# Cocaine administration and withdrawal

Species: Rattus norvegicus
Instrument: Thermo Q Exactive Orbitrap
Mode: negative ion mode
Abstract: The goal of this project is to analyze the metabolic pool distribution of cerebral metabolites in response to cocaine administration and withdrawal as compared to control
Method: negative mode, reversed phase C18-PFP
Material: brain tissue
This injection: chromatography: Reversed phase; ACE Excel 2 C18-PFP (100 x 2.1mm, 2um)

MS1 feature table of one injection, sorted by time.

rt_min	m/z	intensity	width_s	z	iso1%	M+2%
5.82	971.9	1.1e4	6	-	-	-
5.82	967.1	1.1e4	3	1	81	-
5.82	749.7	8.7e3	5	-	-	-
5.82	855.6	7.8e3	6	-	-	-
5.82	617.6	7.7e3	9	-	-	-
5.83	322.9	3.0e4	3	-	-	-
5.83	901.2	3.0e4	7	-	-	-
5.83	699.6	2.2e4	5	-	-	-
5.83	857.7	2.1e4	4	-	-	-
5.83	905.0	2.0e4	2	-	-	-
5.83	381.5	1.7e4	3	-	-	-
5.83	614.3	1.6e4	2	1	50	-
5.83	250.9	1.6e4	4	-	-	-
5.83	914.6	1.6e4	5	-	-	-
5.83	838.2	1.5e4	1	-	-	-
5.83	552.6	1.4e4	5	-	-	-
5.83	845.6	1.3e4	2	-	-	-
5.83	425.5	1.3e4	2	-	-	-
5.83	448.5	1.3e4	12	-	-	-
5.83	712.8	1.2e4	8	-	-	-
5.83	161.1	9.4e3	6	-	-	-
5.83	853.4	9.3e3	7	-	-	-
5.83	992.3	9.2e3	2	-	-	-
5.83	798.8	8.2e3	2	-	-	-
5.83	710.0	7.5e3	2	-	-	-
5.84	392.9	5.7e4	3	-	-	-
5.84	227.3	5.3e4	2	1	20	12
5.84	703.0	5.1e4	2	1	32	22
5.84	368.6	4.5e4	3	-	-	-
5.84	702.5	3.2e4	3	-	-	-
5.84	411.7	2.2e4	3	-	-	-
5.84	379.2	2.0e4	3	-	-	-
5.84	684.2	2.0e4	2	-	-	-
5.84	683.1	1.9e4	4	-	-	-
5.84	134.9	1.7e4	3	-	-	-
5.84	348.5	1.5e4	3	-	-	-
5.84	837.5	1.3e4	3	-	-	-
5.84	412.6	1.3e4	3	-	-	-
5.84	85.0	1.2e4	2	-	-	-
5.84	438.4	1.1e4	2	-	-	-
5.84	994.9	9.3e3	2	-	-	-
5.84	532.4	8.1e3	2	-	-	-
5.84	507.8	8.1e3	4	-	-	-
5.84	910.7	7.2e3	2	-	-	-
5.84	465.6	6.9e3	3	-	-	-
5.84	983.0	6.8e3	4	-	-	-
5.84	369.0	5.8e4	3	-	-	-
5.84	382.3	5.0e4	3	-	-	-
5.84	818.4	3.3e4	2	-	-	-
5.84	861.7	2.8e4	3	-	-	-
5.84	409.4	2.7e4	4	-	-	-
5.84	863.9	2.0e4	5	-	-	-
5.84	443.4	1.9e4	3	-	-	-
5.84	848.5	1.7e4	3	-	-	-
5.84	791.8	1.6e4	6	-	-	-
5.84	916.0	1.6e4	3	-	-	-
5.84	836.8	1.4e4	4	-	-	-
5.84	600.4	1.1e4	6	-	-	-
5.84	708.0	1.1e4	4	-	-	-
5.84	821.4	1.1e4	4	-	-	-
5.84	941.3	1.1e4	3	-	-	-
5.84	698.1	1.1e4	3	-	-	-
5.84	601.3	9.8e3	3	-	-	-
5.84	548.6	9.2e3	4	-	-	-
5.84	766.6	7.0e3	9	-	-	-
5.85	643.5	3.1e4	4	-	-	-
5.85	634.8	2.7e4	4	1	37	-
5.85	789.3	2.3e4	4	-	-	-
5.85	654.6	1.7e4	3	-	-	-
5.85	931.2	1.1e4	7	-	-	-
5.85	657.5	8.7e3	3	-	-	-
5.85	247.2	8.5e3	8	-	-	-
5.85	815.8	7.4e3	4	-	-	-
5.86	658.4	1.8e4	2	-	-	-
5.86	980.9	1.8e4	4	-	-	-
5.86	339.2	1.7e4	6	1	36	-
5.86	856.9	1.6e4	3	-	-	-
5.86	423.3	9.7e3	6	-	-	-
5.86	250.4	9.3e3	2	-	-	-
5.86	991.9	9.1e3	3	-	-	-
5.86	757.9	8.4e3	2	-	-	-
5.86	921.6	8.2e3	5	-	-	-
5.86	786.4	3.0e4	6	1	59	-
5.86	265.1	1.9e4	3	-	-	-
5.86	963.3	1.5e4	4	-	-	-
5.86	918.4	1.4e4	3	1	91	-
5.86	846.6	1.2e4	4	-	-	-
5.86	871.7	1.1e4	4	-	-	-
5.86	594.4	1.1e4	6	-	-	-
5.86	696.3	1.1e4	2	-	-	-
5.86	729.9	1.0e4	3	-	-	-
5.86	854.4	9.9e3	3	-	-	-
5.86	883.4	9.3e3	3	-	-	-
5.86	906.5	8.4e3	9	-	-	-
5.86	765.4	7.5e3	4	-	-	-
5.87	902.3	4.1e4	7	1	38	-
5.87	891.2	3.6e4	10	-	-	-
5.87	864.6	2.4e4	3	-	-	-
5.87	265.3	1.8e4	5	-	-	-
5.87	938.3	1.6e4	10	-	-	-
5.87	544.0	1.6e4	1	-	-	-
5.87	942.8	1.5e4	2	-	-	-
5.87	715.5	1.4e4	8	-	-	-
5.87	705.9	1.2e4	3	-	-	-
5.87	994.4	1.1e4	3	-	-	-
5.87	316.4	8.2e3	4	-	-	-
5.87	685.1	7.4e3	3	-	-	-
5.87	634.0	2.9e4	7	-	-	-
5.87	460.3	2.7e4	2	-	-	-
5.87	863.5	2.5e4	12	-	-	-
5.87	663.1	2.5e4	3	-	-	-
5.87	663.8	1.8e4	3	-	-	-
5.87	794.0	1.7e4	7	-	-	-
5.87	475.5	1.5e4	4	-	-	-
5.87	681.5	1.4e4	4	-	-	-
5.87	935.4	1.4e4	2	-	-	-
5.87	925.1	1.2e4	2	-	-	-
5.87	729.6	1.2e4	4	-	-	-
5.87	549.5	1.1e4	6	-	-	-
5.87	575.6	9.7e3	5	-	-	-
5.87	452.2	9.2e3	3	-	-	-
5.87	776.7	9.1e3	3	-	-	-
5.87	972.5	8.0e3	7	-	-	-
5.87	231.2	7.4e3	3	-	-	-
5.87	772.6	7.0e3	2	-	-	-
5.88	622.0	4.3e4	2	-	-	-
5.88	473.5	2.5e4	4	-	-	-
5.88	664.3	2.5e4	3	-	-	-
5.88	826.1	2.3e4	4	-	-	-
5.88	987.1	2.3e4	2	-	-	-
5.88	241.3	1.8e4	4	-	-	-
5.88	475.1	1.5e4	3	-	-	-
5.88	116.2	8.7e3	3	-	-	-
5.88	506.8	8.1e3	5	-	-	-
5.88	917.2	8.0e3	4	-	-	-
5.89	656.9	3.0e4	6	-	-	-
5.89	904.1	2.0e4	2	-	-	-
5.89	708.9	1.8e4	2	-	-	-
5.89	689.9	1.6e4	3	-	-	-
5.89	909.0	1.5e4	5	-	-	-
5.89	907.2	1.3e4	4	-	-	-
5.89	642.4	1.1e4	3	-	-	-
5.89	710.8	1.1e4	6	-	-	-
5.89	803.5	9.5e3	3	-	-	-
5.89	654.3	9.1e3	3	-	-	-
5.89	926.8	8.7e3	3	-	-	-
5.89	524.3	7.2e3	3	-	-	-
5.89	604.3	6.8e3	2	-	-	-
5.90	638.9	5.2e4	3	-	-	-
5.90	492.4	4.4e4	2	1	39	-
5.90	877.1	3.2e4	3	-	-	-
5.90	945.4	1.7e4	6	-	-	-
5.90	969.1	1.6e4	3	-	-	-
5.90	954.7	1.4e4	2	-	-	-
5.90	753.5	1.3e4	4	-	-	-
5.90	716.8	1.2e4	5	-	-	-
5.90	795.4	1.1e4	3	-	-	-
5.90	378.4	1.0e4	2	-	-	-
5.90	984.5	9.8e3	4	-	-	-
5.90	804.5	9.6e3	5	-	-	-
5.90	251.3	8.9e3	4	-	-	-
5.90	535.5	8.2e3	2	-	-	-
5.90	649.7	2.7e4	6	-	-	-
5.90	360.4	2.0e4	1	1	40	-
5.90	671.2	2.0e4	3	-	-	-
5.90	694.7	1.9e4	7	-	-	-
5.90	850.5	1.8e4	3	-	-	-
5.90	402.2	1.7e4	2	-	-	-
5.90	932.6	1.5e4	5	-	-	-
5.90	731.7	1.4e4	3	-	-	-
5.90	924.1	1.4e4	3	-	-	-
5.90	800.6	1.4e4	3	-	-	-
5.90	622.6	1.4e4	4	-	-	-
5.90	525.3	1.3e4	3	-	-	-
5.90	911.6	1.3e4	4	-	-	-
5.90	886.3	1.3e4	5	-	-	-
5.90	955.3	1.0e4	9	-	-	-
5.90	526.4	9.2e3	4	-	-	-
5.90	996.2	8.9e3	4	-	-	-
5.90	934.9	8.7e3	4	-	-	-
5.90	920.4	8.2e3	4	-	-	-
5.90	307.4	6.6e3	6	-	-	-
5.91	655.0	4.6e4	3	1	32	-
5.91	389.2	4.2e4	4	-	-	-
5.91	673.6	2.7e4	14	-	-	-
5.91	834.6	2.3e4	6	-	-	-
5.91	113.0	1.6e4	5	-	-	-
5.91	669.1	1.5e4	4	-	-	-
5.91	629.5	1.5e4	6	-	-	-
5.91	707.7	1.4e4	4	-	-	-
5.91	399.2	1.3e4	7	-	-	-
5.91	567.0	1.3e4	4	-	-	-
5.91	721.6	1.3e4	2	-	-	-
5.91	733.5	1.2e4	4	-	-	-
5.91	641.3	1.1e4	5	-	-	-
5.91	586.4	9.7e3	3	-	-	-
5.91	972.9	9.4e3	4	-	-	-
5.91	917.9	8.0e3	2	-	-	-
5.91	775.8	7.2e3	6	-	-	-
5.91	961.0	6.5e3	4	-	-	-
5.92	368.4	4.3e4	4	-	-	-
5.92	665.1	3.6e4	2	-	-	-
5.92	674.7	3.4e4	9	-	-	-
5.92	665.9	3.1e4	3	-	-	-
5.92	550.6	2.8e4	7	-	-	-
5.92	633.5	2.8e4	6	-	-	-
5.92	761.6	2.6e4	4	-	-	-
5.92	657.9	2.4e4	4	-	-	-
5.92	462.4	2.3e4	2	-	-	-
5.92	315.2	2.2e4	6	-	-	-
5.92	679.8	2.2e4	3	-	-	-
5.92	862.5	2.2e4	11	-	-	-
5.92	680.6	2.1e4	10	1	49	-
5.92	958.1	1.6e4	5	-	-	-
5.92	388.4	1.4e4	3	-	-	-
5.92	300.5	1.2e4	3	-	-	-
5.92	466.7	1.1e4	3	-	-	-
5.92	725.9	9.3e3	3	-	-	-
5.92	956.9	8.9e3	4	-	-	-
5.92	765.1	8.8e3	4	-	-	-
5.92	521.4	8.6e3	8	-	-	-
5.92	566.3	3.5e4	2	-	-	-
5.92	606.6	3.5e4	8	-	-	-
5.92	603.9	3.4e4	2	-	-	-
5.92	687.7	2.8e4	3	1	56	-
5.92	666.7	2.7e4	2	-	-	-
5.92	405.4	2.2e4	2	-	-	-
5.92	394.2	1.8e4	2	-	-	-
5.92	404.4	1.8e4	4	-	-	-
5.92	664.6	1.6e4	3	-	-	-
5.92	651.1	1.4e4	2	-	-	-
5.92	732.8	1.3e4	5	-	-	-
5.92	703.6	1.1e4	2	-	-	-
5.92	985.6	1.0e4	3	-	-	-
5.92	847.1	1.0e4	5	-	-	-
5.92	602.5	9.4e3	4	-	-	-
5.92	971.2	9.3e3	2	-	-	-
5.92	704.7	9.0e3	5	-	-	-
5.92	749.6	8.6e3	5	-	-	-
5.92	698.7	7.3e3	3	-	-	-
5.93	517.5	5.7e4	8	1	50	-
5.93	773.3	2.5e4	2	-	-	-
5.93	849.4	2.5e4	4	-	-	-
5.93	826.9	2.4e4	5	-	-	-
5.93	719.6	2.0e4	8	-	-	-
5.93	903.6	2.0e4	3	-	-	-
5.93	695.3	1.8e4	11	1	42	-
5.93	828.3	1.6e4	5	-	-	-
5.93	939.1	1.4e4	5	-	-	-
5.93	601.4	1.2e4	5	-	-	-
5.93	553.6	1.2e4	2	-	-	-
5.93	686.6	1.1e4	11	-	-	-
5.93	436.3	1.1e4	3	-	-	-
5.93	449.6	1.0e4	2	-	-	-
5.93	599.0	7.9e3	3	-	-	-
5.94	648.7	5.4e4	11	-	-	-
5.94	639.7	3.1e4	3	1	58	-
5.94	297.3	2.3e4	5	-	-	-
5.94	884.4	1.9e4	4	-	-	-
5.94	383.2	1.6e4	2	-	-	-
5.94	684.0	1.6e4	3	-	-	-
5.94	944.0	1.6e4	6	-	-	-
5.94	700.7	1.5e4	3	-	-	-
5.94	487.1	1.4e4	2	-	-	-
5.94	989.8	1.3e4	4	-	-	-
5.94	670.1	1.2e4	3	-	-	-
5.94	618.5	8.7e3	3	-	-	-
5.94	450.5	8.0e3	3	-	-	-
5.94	895.0	8.0e3	4	-	-	-
5.94	852.4	7.9e3	3	-	-	-
5.94	738.7	6.8e3	2	-	-	-
5.94	661.7	5.5e4	6	1	48	-
5.94	539.9	5.1e4	2	-	-	-
5.94	639.9	5.0e4	3	1	36	-
5.94	499.9	3.6e4	2	-	-	-
5.94	564.6	3.3e4	7	-	-	-
5.94	538.6	2.0e4	8	-	-	-
5.94	601.7	1.6e4	2	-	-	-
5.94	620.8	1.5e4	6	-	-	-
5.94	898.8	1.4e4	5	-	-	-
5.94	357.3	1.4e4	3	-	-	-
5.94	928.4	1.2e4	4	-	-	-
5.94	745.6	1.2e4	5	-	-	-
5.94	167.0	1.1e4	6	-	-	-
5.94	764.0	8.2e3	2	-	-	-
5.94	441.3	8.0e3	4	-	-	-
5.95	540.3	4.3e4	2	1	53	-
5.95	485.8	3.7e4	3	-	-	-
5.95	323.3	3.6e4	2	1	30	-
5.95	530.3	3.5e4	2	-	-	-
5.95	898.1	2.6e4	3	-	-	-
5.95	731.6	2.4e4	9	1	67	-
5.95	429.0	2.2e4	3	-	-	-
5.95	607.9	2.0e4	8	-	-	-
5.95	904.3	2.0e4	7	-	-	-
5.95	897.4	1.5e4	2	-	-	-
5.95	747.7	1.4e4	4	-	-	-
5.95	791.6	1.4e4	8	-	-	-
5.95	652.5	1.4e4	4	-	-	-
5.95	431.4	1.3e4	3	-	-	-
5.95	697.4	1.2e4	3	1	70	-
5.95	443.3	1.2e4	4	-	-	-
5.95	430.2	1.1e4	2	-	-	-
5.95	715.6	1.0e4	5	-	-	-
5.95	947.0	7.5e3	3	-	-	-
5.95	444.2	4.8e4	4	-	-	-
5.95	660.7	3.5e4	16	-	-	-
5.95	727.5	2.9e4	6	-	-	-
5.95	359.4	2.8e4	4	-	-	-
5.95	653.5	2.5e4	4	1	59	-
5.95	351.4	2.4e4	6	-	-	-
5.95	613.7	1.4e4	2	-	-	-
5.95	340.4	1.3e4	3	-	-	-
5.95	498.8	1.1e4	4	-	-	-
5.95	682.3	1.1e4	4	-	-	-
5.95	350.5	1.1e4	2	-	-	-
5.95	967.4	1.0e4	3	-	-	-
5.95	181.1	1.0e4	5	-	-	-
5.95	257.3	9.5e3	4	-	-	-
5.95	201.2	9.3e3	3	-	-	-
5.95	587.7	8.6e3	4	1	51	-
5.95	797.2	8.3e3	3	-	-	-
5.95	122.0	6.6e3	3	-	-	-
5.96	675.7	2.6e4	4	-	-	-
5.96	848.9	2.2e4	2	-	-	-
5.96	199.1	1.9e4	2	-	-	-
5.96	892.1	1.7e4	4	1	89	-
5.96	667.8	1.7e4	4	-	-	-
5.96	225.3	1.6e4	7	-	-	-
5.96	502.2	1.3e4	4	-	-	-
5.96	643.8	1.3e4	5	-	-	-
5.96	961.2	1.3e4	3	-	-	-
5.96	840.0	1.1e4	5	-	-	-
5.96	635.8	1.1e4	1	-	-	-
5.96	529.7	1.1e4	3	-	-	-
5.96	307.1	1.1e4	2	-	-	-
5.96	532.3	1.0e4	2	-	-	-
5.96	636.7	8.0e3	3	-	-	-
5.96	808.8	7.3e3	7	-	-	-
5.97	833.6	3.6e4	22	-	-	-
5.97	857.4	1.9e4	4	-	-	-
5.97	129.0	1.6e4	7	-	-	-
5.97	878.1	1.6e4	4	-	-	-
5.97	845.9	1.4e4	2	-	-	-
5.97	730.1	1.3e4	5	-	-	-
5.97	527.4	1.3e4	2	-	-	-
5.97	696.9	9.8e3	3	-	-	-
5.97	829.8	9.7e3	4	-	-	-
5.97	721.0	9.6e3	4	-	-	-
5.97	512.2	8.2e3	3	-	-	-
5.97	223.2	6.8e3	4	-	-	-
5.97	325.3	4.6e4	3	-	-	-
5.97	691.0	3.4e4	4	1	55	-
5.97	659.7	3.3e4	6	-	-	-
5.97	991.1	2.6e4	4	-	-	-
5.97	501.1	2.5e4	4	-	-	-
5.97	475.2	2.1e4	3	-	-	-
5.97	728.7	2.1e4	9	-	-	-
5.97	987.3	1.7e4	3	-	-	-
5.97	800.4	1.6e4	3	-	-	-
5.97	804.2	1.6e4	3	-	-	-
5.97	905.6	1.4e4	2	-	-	-
5.97	801.6	1.4e4	9	1	69	-
5.97	782.9	1.1e4	4	-	-	-
5.97	994.0	1.1e4	6	-	-	-
5.97	734.6	1.1e4	4	-	-	-
5.97	817.6	1.1e4	4	-	-	-
5.97	513.5	1.0e4	3	-	-	-
5.97	999.7	7.3e3	3	-	-	-
5.98	825.9	4.6e4	5	-	-	-
5.98	718.6	4.3e4	10	-	-	-
5.98	890.8	3.6e4	6	-	-	-
5.98	790.6	2.8e4	10	-	-	-
5.98	835.4	2.4e4	2	-	-	-
5.98	455.2	2.4e4	3	-	-	-
5.98	982.7	2.3e4	3	-	-	-
5.98	231.3	1.9e4	2	-	-	-
5.98	348.4	1.9e4	2	-	-	-
5.98	958.3	1.8e4	2	1	94	-
5.98	189.2	1.8e4	3	-	-	-
5.98	851.7	1.8e4	3	-	-	-
5.98	143.1	1.8e4	4	-	-	-
5.98	349.2	1.7e4	3	-	-	-
5.98	924.3	1.7e4	2	-	-	-
5.98	171.2	1.4e4	4	-	-	-
5.98	972.8	1.3e4	2	-	-	-
5.98	211.2	1.0e4	4	-	-	-
5.98	722.0	1.0e4	5	-	-	-
5.98	193.2	9.9e3	4	-	-	-
5.98	625.4	9.4e3	3	-	-	-
5.99	709.1	5.4e4	2	1	40	-
5.99	760.6	4.1e4	16	-	-	-
5.99	887.2	4.1e4	14	-	-	-
5.99	677.2	4.1e4	3	-	-	-
5.99	976.5	3.8e4	3	-	-	-
5.99	706.9	3.6e4	2	-	-	-
5.99	861.6	3.4e4	3	1	84	-
5.99	695.1	3.4e4	3	-	-	-
5.99	335.3	3.0e4	2	1	31	-
5.99	460.8	2.8e4	3	-	-	-
